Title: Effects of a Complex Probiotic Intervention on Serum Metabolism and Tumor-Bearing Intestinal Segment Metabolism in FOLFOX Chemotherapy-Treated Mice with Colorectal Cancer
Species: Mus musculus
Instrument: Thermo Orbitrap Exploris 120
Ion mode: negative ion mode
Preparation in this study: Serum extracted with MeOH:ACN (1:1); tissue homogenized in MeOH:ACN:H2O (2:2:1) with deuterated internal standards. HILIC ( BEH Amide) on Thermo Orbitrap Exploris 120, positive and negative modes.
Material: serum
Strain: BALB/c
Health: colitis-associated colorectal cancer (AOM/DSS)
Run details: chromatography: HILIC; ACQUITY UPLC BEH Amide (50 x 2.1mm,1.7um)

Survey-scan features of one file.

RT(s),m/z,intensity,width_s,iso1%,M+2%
62,308.116,9.3e4,9,-,-
62,892.606,7.7e4,8,-,-
62,236.991,6.3e4,4,-,-
62,295.102,4.5e5,10,-,-
62,235.972,3.1e5,13,-,-
62,145.050,1.8e5,9,-,-
62,593.270,1.4e5,17,-,-
62,270.064,1.0e5,3,-,-
62,287.185,6.4e4,5,-,-
63,168.033,4.5e5,6,-,-
63,242.069,3.1e5,5,-,-
63,205.159,3.0e5,23,-,-
63,191.082,2.1e5,5,-,-
63,199.058,1.6e5,8,-,-
63,147.066,1.6e5,11,-,-
63,153.016,1.1e5,9,-,-
63,361.234,9.7e4,7,-,-
63,331.102,9.2e4,3,-,-
63,271.081,9.1e4,3,-,-
63,399.064,7.7e4,3,-,-
63,254.061,7.5e4,4,-,-
63,165.040,7.5e4,7,-,-
63,234.974,7.4e4,9,-,-
64,217.002,1.6e6,17,9,-
64,137.035,3.8e5,5,-,-
64,201.024,3.3e5,19,-,-
64,162.939,2.0e5,10,-,-
64,143.991,1.6e5,8,-,-
64,286.068,1.4e5,10,-,-
64,310.113,1.2e5,9,-,-
64,363.250,1.1e5,9,-,-
64,259.042,8.8e4,4,-,-
64,144.029,8.1e4,10,-,-
64,353.209,7.2e4,6,-,-
64,199.021,6.6e4,5,-,-
64,245.043,6.4e4,4,-,-
64,231.977,6.2e4,3,-,-
64,146.965,1.2e6,9,-,-
64,229.143,3.1e5,14,-,-
64,313.237,2.8e5,9,-,-
64,478.292,1.9e5,11,-,-
64,223.019,1.5e5,8,-,-
64,154.036,1.4e5,16,-,-
64,341.268,1.2e5,11,-,-
64,195.050,1.2e5,7,-,-
64,158.988,1.1e5,10,-,-
64,128.035,1.0e5,23,-,-
64,232.923,9.1e4,7,-,-
64,777.454,8.1e4,9,-,-
64,267.122,8.0e4,7,-,-
64,914.549,7.7e4,6,-,-
64,301.091,7.6e4,3,-,-
64,189.066,5.5e4,3,-,-
65,156.990,1.4e6,12,-,-
65,476.276,2.6e5,10,-,-
65,555.315,1.7e5,6,-,-
65,863.623,1.4e5,6,62,-
65,177.022,1.4e5,13,-,-
65,191.001,1.2e5,10,-,-
65,238.064,1.2e5,15,-,-
65,377.207,1.1e5,11,-,-
65,251.058,1.1e5,5,-,-
65,869.670,1.1e5,15,68,-
65,193.050,9.5e4,3,-,-
65,250.967,9.5e4,7,-,-
65,873.698,7.9e4,11,-,-
65,236.077,5.8e4,6,-,-
66,327.092,5.3e5,5,-,-
66,405.284,4.2e5,5,24,-
66,865.639,3.0e5,7,51,-
66,212.040,2.8e5,7,-,-
66,429.284,2.6e5,5,25,-
66,431.300,2.5e5,5,-,-
66,433.315,2.1e5,5,-,-
66,239.076,2.1e5,6,-,-
66,541.336,1.5e5,4,-,-
66,539.247,1.4e5,5,-,-
66,870.619,1.1e5,13,-,-
66,354.118,9.7e4,7,-,-
66,127.051,8.6e4,10,-,-
66,238.993,6.5e4,5,-,-
66,299.097,1.3e6,4,13,-
66,111.019,6.6e5,3,-,-
66,377.268,4.4e5,7,21,-
66,424.196,3.2e5,7,29,-
66,527.320,3.1e5,5,-,-
66,163.060,2.1e5,6,-,-
66,511.253,1.9e5,5,-,-
66,867.655,1.6e5,5,-,-
66,135.066,1.4e5,3,-,-
66,117.928,1.4e5,28,-,-
66,102.027,6.9e4,7,-,-
67,325.064,1.4e6,3,17,-
67,331.077,1.1e6,3,15,-
67,341.038,3.7e5,3,-,-
67,361.124,3.7e5,3,-,-
67,116.972,3.3e5,5,-,-
67,223.081,1.5e5,5,-,-
67,421.108,1.3e5,3,-,-
67,333.092,1.2e5,3,-,-
67,132.946,1.1e5,3,-,-
67,477.281,9.7e4,3,-,-
67,116.050,8.9e4,12,-,-
67,802.571,6.4e4,5,-,-
68,361.200,1.5e6,8,25,-
68,487.130,1.5e6,3,25,-
68,301.019,7.6e5,3,-,-
68,316.993,4.2e5,3,-,-
68,135.920,4.1e5,4,-,-
68,236.092,4.1e5,7,-,-
68,374.951,2.6e5,3,-,-
68,244.058,2.1e5,5,-,-
68,188.034,1.6e5,17,-,-
68,118.969,1.3e5,3,-,-
68,171.888,1.3e5,3,-,-
68,448.134,1.1e5,3,-,-
68,186.113,1.1e5,7,-,-
68,613.295,9.4e4,3,-,-
68,337.118,9.0e4,9,-,-
68,160.024,8.7e4,9,-,-
68,272.087,6.8e4,3,-,-
68,111.019,1.4e6,4,-,-
68,119.946,1.0e6,5,-,-
68,200.055,9.5e5,5,-,-
68,605.269,6.4e5,4,44,-
68,110.024,3.8e5,5,-,-
68,367.044,3.7e5,4,-,-
68,121.943,3.3e5,5,-,-
68,465.302,3.2e5,3,-,-
68,209.948,2.4e5,7,-,-
68,226.815,1.8e5,3,-,-
68,1036.597,1.7e5,3,-,-
68,192.958,1.6e5,4,-,-
68,302.744,1.6e5,3,-,-
68,284.774,1.4e5,3,-,-
68,137.917,1.3e5,3,-,-
68,339.252,1.3e5,10,-,-
68,213.028,1.3e5,5,-,-
68,427.185,1.3e5,3,-,-
68,152.034,1.2e5,6,-,-
68,82.954,1.1e5,7,-,-
68,737.533,1.0e5,5,-,-
68,286.771,9.3e4,3,-,-
68,112.987,7.9e4,3,-,-
68,276.127,5.7e4,4,-,-
69,134.894,1.5e6,9,-,-
69,369.059,5.0e5,4,-,-
69,183.006,4.6e5,11,-,-
69,136.891,4.4e5,9,-,-
69,123.901,4.1e5,24,-,-
69,231.027,4.1e5,13,-,-
69,452.276,3.1e5,8,35,-
69,281.014,2.8e5,5,-,-
69,152.883,2.5e5,4,-,-
69,226.011,2.5e5,12,-,-
69,397.177,2.4e5,11,-,-
69,300.747,2.2e5,3,-,-
69,125.899,2.1e5,8,-,-
69,201.034,2.1e5,6,-,-
69,166.860,2.1e5,4,-,-
69,168.857,2.0e5,4,-,-
69,850.486,2.0e5,3,-,-
69,150.886,1.9e5,4,-,-
69,898.538,1.6e5,19,-,-
69,867.610,1.5e5,5,-,-
69,182.834,1.5e5,3,-,-
69,171.040,1.4e5,7,-,-
69,316.721,1.4e5,3,-,-
69,880.521,1.2e5,4,-,-
69,242.789,1.2e5,3,-,-
69,329.151,9.7e4,6,-,-
69,210.016,8.2e4,3,-,-
69,182.949,6.7e4,3,-,-
69,248.972,6.5e4,3,-,-
69,331.128,5.8e4,4,-,-
70,820.559,1.7e6,6,51,43
70,405.203,7.4e5,20,24,33
70,199.037,6.8e5,7,-,-
70,222.025,6.4e5,6,-,-
70,96.922,6.0e5,5,-,-
70,816.528,5.0e5,9,50,-
70,844.558,4.1e5,7,-,-
70,796.541,3.6e5,5,38,-
70,818.540,3.4e5,7,-,-
70,427.260,3.4e5,5,-,-
70,413.245,2.8e5,11,-,-
70,146.866,2.6e5,9,-,-
70,144.869,2.6e5,10,-,-
70,840.528,2.5e5,7,39,54
70,229.011,2.2e5,25,-,-
70,846.563,2.1e5,8,-,-
70,878.515,1.8e5,3,-,-
70,852.487,1.8e5,4,-,-
70,866.460,1.6e5,3,50,96
70,768.528,1.6e5,5,-,-
70,659.054,1.5e5,33,-,-
70,894.492,1.3e5,5,-,-
70,229.040,1.2e5,6,-,-
70,169.833,8.9e4,3,-,-
70,307.082,3.3e5,3,-,-
70,112.895,2.7e5,8,-,-
70,212.032,2.2e5,12,-,-
70,135.894,1.9e5,10,-,-
70,246.980,1.5e5,57,-,-
70,850.647,1.5e5,9,73,-
70,182.929,1.4e5,4,-,-
70,226.995,1.3e5,10,-,-
70,211.000,1.3e5,9,-,-
70,162.842,1.2e5,9,-,-
70,508.338,1.0e5,11,-,-
70,202.029,7.2e4,5,-,-
71,253.018,2.8e5,5,-,-
71,166.835,8.7e4,4,-,-
72,97.965,1.7e5,7,-,-
72,383.011,8.7e4,3,-,-
72,170.022,1.4e5,31,-,-
72,193.038,1.0e5,9,-,-
72,848.013,9.4e4,5,-,-
73,840.328,9.8e4,13,-,-
73,953.017,8.9e4,6,-,-
74,140.975,1.0e6,31,-,-
74,195.975,7.4e5,31,-,-
74,308.072,4.9e5,5,-,-
74,245.077,4.6e5,5,-,-
74,695.996,4.6e5,30,-,-
74,197.972,4.0e5,30,-,-
74,978.012,3.2e5,30,-,-
74,803.333,3.0e5,30,-,-
74,355.983,2.3e5,9,-,-
74,943.343,2.3e5,27,-,-
74,551.992,2.1e5,11,-,-
74,659.329,2.0e5,19,-,-
74,330.480,2.0e5,19,-,-
74,840.996,1.9e5,27,-,-
74,301.981,1.9e5,19,-,-
74,767.998,1.8e5,12,-,-
74,356.981,1.8e5,25,-,-
74,660.660,1.7e5,29,-,-
74,248.978,1.4e5,19,-,-
74,621.997,1.2e5,13,-,-
74,407.987,1.2e5,9,-,-
74,1055.668,1.1e5,4,-,-
74,250.975,1.0e5,7,-,-
74,1064.019,8.2e4,6,-,-
74,837.337,7.8e5,31,27,-
74,193.978,5.8e5,31,-,-
74,982.007,3.9e5,30,-,-
74,835.340,3.6e5,30,33,-
74,148.028,3.4e5,6,-,-
74,144.969,3.2e5,30,-,-
74,982.672,3.1e5,30,-,-
74,498.989,3.0e5,15,-,-
74,872.007,2.9e5,26,-,-
74,329.481,2.5e5,17,-,-
74,925.676,2.2e5,26,-,-
74,834.009,2.1e5,13,-,-
74,517.988,2.1e5,25,-,-
74,925.010,2.1e5,29,-,-
74,658.663,2.0e5,24,-,-
74,328.483,2.0e5,19,-,-
74,640.996,1.8e5,29,-,-
74,765.335,1.8e5,29,-,-
74,800.005,1.8e5,29,-,-
74,552.658,1.8e5,11,-,-
74,676.331,1.8e5,23,-,-
74,640.330,1.7e5,29,-,-
74,354.984,1.7e5,25,-,-
74,517.322,1.7e5,29,-,-
74,1015.677,1.6e5,28,-,-
74,604.995,1.6e5,19,-,-
74,303.978,1.6e5,17,-,-
74,464.984,1.5e5,28,-,-
74,692.002,1.5e5,14,-,-
74,947.749,1.4e5,25,79,-
74,675.665,1.4e5,5,-,-
74,729.334,1.3e5,7,-,-
74,932.002,1.3e5,8,-,-
74,941.012,1.3e5,18,-,-
74,873.670,1.3e5,7,-,-
74,428.317,1.2e5,3,-,-
74,586.662,1.2e5,6,-,-
74,208.934,1.2e5,14,-,-
74,108.919,1.2e5,29,-,-
74,661.326,1.1e5,17,-,-
74,233.024,1.1e5,10,-,-
74,698.658,1.1e5,5,-,-
74,604.329,1.0e5,12,-,-
74,382.484,1.0e5,3,-,-
74,874.328,9.7e4,5,-,-
74,835.677,9.3e4,3,-,-
75,981.341,4.8e5,29,25,-
75,840.663,2.7e5,22,-,-
75,926.341,2.7e5,20,-,-
75,500.320,2.1e5,11,-,-
75,692.668,2.1e5,28,-,-
75,642.327,1.9e5,15,-,-
75,903.758,1.6e5,28,-,-
75,767.332,1.6e5,29,-,-
75,657.998,1.6e5,29,-,-
75,587.993,1.5e5,12,-,-
75,198.953,1.4e5,9,-,-
75,1053.674,1.4e5,30,-,-
75,870.008,1.3e5,5,-,-
75,112.051,1.3e5,4,-,-
75,150.025,1.2e5,3,-,-
75,106.922,1.2e5,29,-,-
75,1026.017,1.2e5,10,-,-
75,1014.345,1.2e5,7,-,-
75,1024.017,1.1e5,11,-,-
75,961.675,1.1e5,9,-,-
75,500.986,1.1e5,5,-,-
75,1034.007,9.8e4,9,-,-
75,1062.023,8.4e4,5,-,-
76,142.972,1.1e6,31,-,-
76,171.007,7.6e5,6,-,-
76,836.006,7.5e5,31,-,-
76,836.672,6.3e5,24,29,-
76,694.664,5.9e5,27,-,-
76,1015.345,5.0e5,29,-,-
76,1016.676,5.0e5,29,26,52
76,785.000,4.3e5,29,-,-
76,1051.013,3.9e5,29,-,-
76,693.333,3.8e5,30,32,-
76,874.003,3.4e5,30,-,-
76,783.668,3.0e5,25,-,-
76,802.002,2.9e5,17,-,-
76,499.654,2.9e5,15,-,-
76,498.323,2.7e5,16,-,-
76,173.004,2.7e5,6,-,-
76,834.675,2.5e5,23,97,-
76,515.991,2.5e5,26,-,-
76,784.500,2.2e5,27,-,-
76,641.662,2.1e5,30,-,-
76,1012.013,2.0e5,29,-,-
76,659.995,2.0e5,28,-,-
76,676.996,1.9e5,22,-,-
76,803.998,1.9e5,29,-,-
76,516.657,1.8e5,9,-,-
76,1049.016,1.8e5,29,-,-
76,729.500,1.7e5,28,-,-
76,409.984,1.7e5,29,-,-
76,551.326,1.6e5,29,-,-
76,623.328,1.5e5,27,-,-
76,606.991,1.5e5,21,-,-
76,976.681,1.5e5,25,-,-
76,553.988,1.5e5,8,-,-
76,678.328,1.4e5,21,-,-
76,804.664,1.4e5,21,-,-
76,876.667,1.4e5,8,-,-
76,639.664,1.2e5,15,-,-
76,461.989,1.2e5,15,-,-
76,460.990,1.2e5,11,-,-
76,731.332,1.2e5,18,-,-
76,587.327,1.1e5,14,-,-
76,481.322,1.1e5,5,-,-
76,383.483,9.9e4,10,-,-
76,136.862,9.7e4,8,-,-
76,607.658,9.4e4,9,-,-
76,1011.508,8.8e4,4,-,-
76,357.980,8.6e4,8,-,-
76,838.003,1.0e6,31,-,-
76,980.675,5.4e5,29,-,-
76,695.330,5.3e5,30,-,-
76,693.998,4.9e5,31,-,-
76,784.334,2.6e5,29,-,-
76,875.335,2.3e5,29,-,-
76,497.657,2.2e5,15,-,-
76,928.338,2.2e5,25,-,-
76,623.994,1.8e5,23,-,-
76,1017.007,1.7e5,30,-,-
76,730.665,1.7e5,17,-,-
76,605.660,1.5e5,23,-,-
76,983.001,1.5e5,19,147,-
76,781.671,1.5e5,21,-,-
76,624.660,1.3e5,19,-,-
76,643.658,1.2e5,11,-,-
76,622.662,1.2e5,13,-,-
76,1030.350,1.2e5,17,-,-
76,327.484,1.2e5,9,-,-
76,489.489,1.1e5,7,-,-
76,1063.267,1.0e5,9,-,-
76,947.337,9.4e4,7,-,-
76,490.487,9.3e4,6,-,-
77,978.678,4.3e5,29,34,-
77,1048.684,2.6e5,29,-,-
77,802.668,2.4e5,25,-,-
77,782.337,2.0e5,29,-,-
77,606.326,1.9e5,10,-,-
77,839.661,1.6e5,19,-,-
77,496.991,1.5e5,17,-,-
77,589.325,1.4e5,7,-,-
77,550.660,1.3e5,9,-,-
77,732.995,1.2e5,8,-,-
77,463.986,1.0e5,6,-,-
77,948.247,9.9e4,13,112,-
78,783.003,3.9e5,30,-,-
78,1105.514,2.3e5,25,-,-
78,677.662,1.6e5,29,-,-
78,157.027,1.2e5,3,-,-
78,302.065,1.0e5,3,-,-
